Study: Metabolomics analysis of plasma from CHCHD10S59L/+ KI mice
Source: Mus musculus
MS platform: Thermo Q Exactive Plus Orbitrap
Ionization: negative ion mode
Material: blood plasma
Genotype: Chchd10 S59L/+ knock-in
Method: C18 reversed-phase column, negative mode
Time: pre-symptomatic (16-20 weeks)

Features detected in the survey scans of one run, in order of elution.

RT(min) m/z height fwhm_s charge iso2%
0.78 820.718 4.4e5 3 - -
0.78 830.751 3.9e5 2 - -
0.78 654.840 2.7e5 3 - -
0.78 532.794 2.4e5 3 - -
0.78 857.260 1.8e5 3 - -
0.78 791.773 1.7e5 3 - -
0.78 696.822 6.5e5 4 - -
0.78 173.104 6.4e5 2 - -
0.78 527.935 2.8e5 2 - -
0.78 602.779 2.7e5 4 - -
0.78 640.819 2.5e5 3 - -
0.78 450.830 2.4e5 2 - -
0.79 222.049 3.8e5 3 - -
0.79 459.947 3.5e5 1 - -
0.79 375.985 3.3e5 2 - -
0.79 647.915 2.6e5 2 - -
0.79 475.921 2.2e5 2 - -
0.79 611.897 1.9e5 2 - -
0.79 547.907 6.9e5 2 - -
0.79 241.092 5.4e5 2 - -
0.79 495.893 4.1e5 3 - -
0.79 240.010 4.0e5 2 - -
0.79 391.960 3.4e5 2 - -
0.79 683.883 3.3e5 2 - -
0.79 600.910 3.1e5 2 - -
0.79 783.822 3.0e5 5 - -
0.79 579.855 2.6e5 2 - -
0.79 323.972 2.3e5 2 - -
0.79 647.842 2.2e5 2 - -
0.79 239.065 2.1e5 1 - -
0.79 840.912 1.8e5 1 - -
0.79 418.971 1.7e5 2 - -
0.80 516.948 7.7e5 2 - -
0.80 156.027 7.5e5 3 - -
0.80 584.935 7.2e5 2 1 16
0.80 652.923 7.2e5 2 - -
0.80 448.960 7.0e5 2 - -
0.80 479.919 6.8e5 2 - -
0.80 199.033 6.5e5 3 - -
0.80 720.911 6.1e5 2 - -
0.80 297.011 6.0e5 2 - -
0.80 307.998 5.3e5 2 - -
0.80 736.885 4.3e5 2 - -
0.80 631.868 4.2e5 3 - -
0.80 704.937 4.0e5 2 - -
0.80 788.899 3.9e5 2 - -
0.80 699.856 3.8e5 2 - -
0.80 668.897 3.5e5 2 - -
0.80 359.991 3.5e5 2 - -
0.80 579.927 3.0e5 2 - -
0.80 620.975 2.9e5 2 - -
0.80 804.872 2.7e5 2 - -
0.80 767.843 2.6e5 2 - -
0.80 531.933 2.6e5 2 - -
0.80 772.924 2.3e5 2 - -
0.80 443.952 2.3e5 2 - -
0.80 595.901 2.1e5 2 - -
0.80 641.885 2.0e5 2 - -
0.80 224.015 1.9e5 2 - -
0.80 731.877 1.9e5 2 - -
0.80 307.977 1.7e5 2 - -
0.80 500.974 1.2e6 2 1 -
0.80 411.932 1.1e6 2 - -
0.80 322.014 1.1e6 2 - -
0.80 343.944 9.2e5 3 - -
0.80 229.023 8.9e5 2 - -
0.80 395.958 8.1e5 3 - -
0.80 337.988 6.3e5 2 - -
0.80 463.945 5.1e5 2 - -
0.80 615.894 5.1e5 2 - -
0.80 427.905 4.9e5 2 - -
0.80 473.962 4.9e5 2 - -
0.80 380.973 4.5e5 2 - -
0.80 292.003 4.0e5 2 - -
0.80 286.103 3.7e5 2 - -
0.80 541.950 3.7e5 2 - -
0.80 457.989 3.4e5 2 - -
0.80 609.938 2.8e5 2 - -
0.80 532.921 2.7e5 2 - -
0.80 313.114 2.6e5 2 - -
0.80 625.912 2.4e5 2 - -
0.80 525.976 2.3e5 2 - -
0.80 752.859 2.3e5 2 - -
0.80 511.939 2.1e5 3 - -
0.80 428.034 2.0e5 1 - -
0.80 715.903 2.0e5 1 - -
0.80 335.009 1.9e5 3 - -
0.80 270.000 1.9e5 2 - -
0.80 527.914 1.8e5 3 - -
0.80 259.983 8.7e5 3 - -
0.80 254.026 8.5e5 2 - -
0.80 405.975 6.9e5 2 1 -
0.80 563.880 4.9e5 2 - -
0.80 202.012 4.6e5 2 - -
0.80 557.924 3.3e5 2 - -
0.80 421.949 3.1e5 2 - -
0.80 489.937 3.0e5 2 - -
0.80 715.830 2.3e5 2 - -
0.81 390.002 6.6e5 2 - -
0.81 207.968 4.6e5 4 - -
0.81 292.059 3.1e5 3 - -
0.81 275.957 3.0e5 3 - -
0.81 359.918 2.9e5 3 - -
0.81 462.013 2.4e5 2 - -
0.81 433.989 1.7e5 2 - -
0.81 168.027 3.8e5 2 - -
0.81 378.051 3.3e5 2 - -
0.81 304.003 2.9e5 2 - -
0.81 361.037 2.0e5 2 - -
0.81 446.039 1.9e5 2 - -
0.81 377.011 1.9e5 2 - -
0.82 309.024 6.3e5 2 - -
0.82 310.064 5.3e5 2 - -
0.82 236.015 5.1e5 2 - -
0.82 441.937 2.5e5 2 - -
0.82 553.962 2.4e5 1 - -
0.82 394.025 2.3e5 2 - -
0.82 184.915 2.1e5 4 - -
0.82 509.924 1.8e5 2 - -
0.82 271.004 1.8e5 2 - -
0.82 425.963 1.8e5 2 - -
0.82 326.038 1.7e5 3 - -
0.82 370.089 5.5e5 3 - -
0.82 373.949 4.1e5 3 - -
0.82 485.974 3.2e5 2 - -
0.82 214.033 2.4e5 3 - -
0.82 361.025 1.9e5 2 - -
0.83 402.012 5.3e5 1 - -
0.83 349.999 4.6e5 2 - -
0.83 277.059 3.0e5 1 - -
0.83 282.011 2.8e5 1 - -
0.83 569.936 2.4e5 1 - -
0.83 470.000 1.7e5 1 - -
0.83 232.026 1.1e6 2 - -
0.83 334.025 7.5e5 2 - -
0.83 266.037 6.6e5 2 - -
0.83 214.023 4.8e5 2 - -
0.83 417.986 4.6e5 2 - -
0.83 263.039 3.9e5 3 - -
0.83 73.028 3.9e5 3 - -
0.83 268.104 3.7e5 2 - -
0.83 96.959 3.6e5 2 - -
0.83 433.960 1.9e5 1 - -
0.83 221.067 1.8e5 1 - -
0.84 406.876 5.5e5 2 - -
0.84 97.028 4.1e5 3 - -
0.84 318.081 3.3e5 3 - -
0.84 422.850 2.9e5 2 - -
0.84 390.902 2.7e5 3 - -
0.84 480.019 2.6e5 3 - -
0.84 239.077 2.5e5 2 - -
0.84 458.889 2.1e5 1 - -
0.84 438.076 2.1e5 2 - -
0.84 99.007 9.8e5 3 - -
0.84 338.888 9.0e5 2 - -
0.84 322.914 8.5e5 2 - -
0.84 83.013 6.6e5 3 - -
0.84 305.961 6.5e5 3 - -
0.84 261.023 5.5e5 2 - -
0.84 354.862 4.5e5 2 - -
0.84 318.009 4.4e5 2 - -
0.84 186.938 3.6e5 2 - -
0.84 333.009 3.5e5 2 - -
0.84 111.008 3.1e5 2 - -
0.84 311.954 3.0e5 2 - -
0.84 474.863 2.9e5 1 - -
0.84 316.907 2.9e5 3 - -
0.84 333.983 2.8e5 1 - -
0.84 125.035 2.4e5 3 - -
0.84 171.946 2.3e5 2 - -
0.84 341.110 2.1e5 3 - -
0.84 112.050 1.7e5 3 - -
0.84 359.120 1.0e6 3 - -
0.84 131.045 9.9e5 5 - -
0.84 58.005 8.3e5 3 - -
0.84 289.988 7.4e5 3 - -
0.84 293.012 4.7e5 2 - -
0.84 79.956 4.6e5 2 - -
0.84 72.008 4.6e5 2 - -
0.84 115.039 4.2e5 3 - -
0.84 151.060 3.5e5 2 - -
0.84 308.986 3.4e5 1 - -
0.84 357.975 3.3e5 3 - -
0.84 375.102 3.1e5 2 - -
0.84 307.064 3.1e5 2 - -
0.84 322.064 2.2e5 2 - -
0.84 389.923 2.1e5 3 - -
0.84 209.066 2.1e5 2 - -
0.84 159.029 1.9e5 3 - -
0.85 250.021 1.2e6 2 - -
0.85 267.084 1.1e6 2 - -
0.85 237.974 1.0e6 3 - -
0.85 242.080 7.2e5 4 - -
0.85 331.014 6.8e5 1 - -
0.85 277.973 4.7e5 3 - -
0.85 74.023 4.3e5 2 - -
0.85 311.110 4.2e5 2 - -
0.85 102.055 4.1e5 3 - -
0.85 285.082 4.1e5 2 - -
0.85 387.115 3.8e5 2 - -
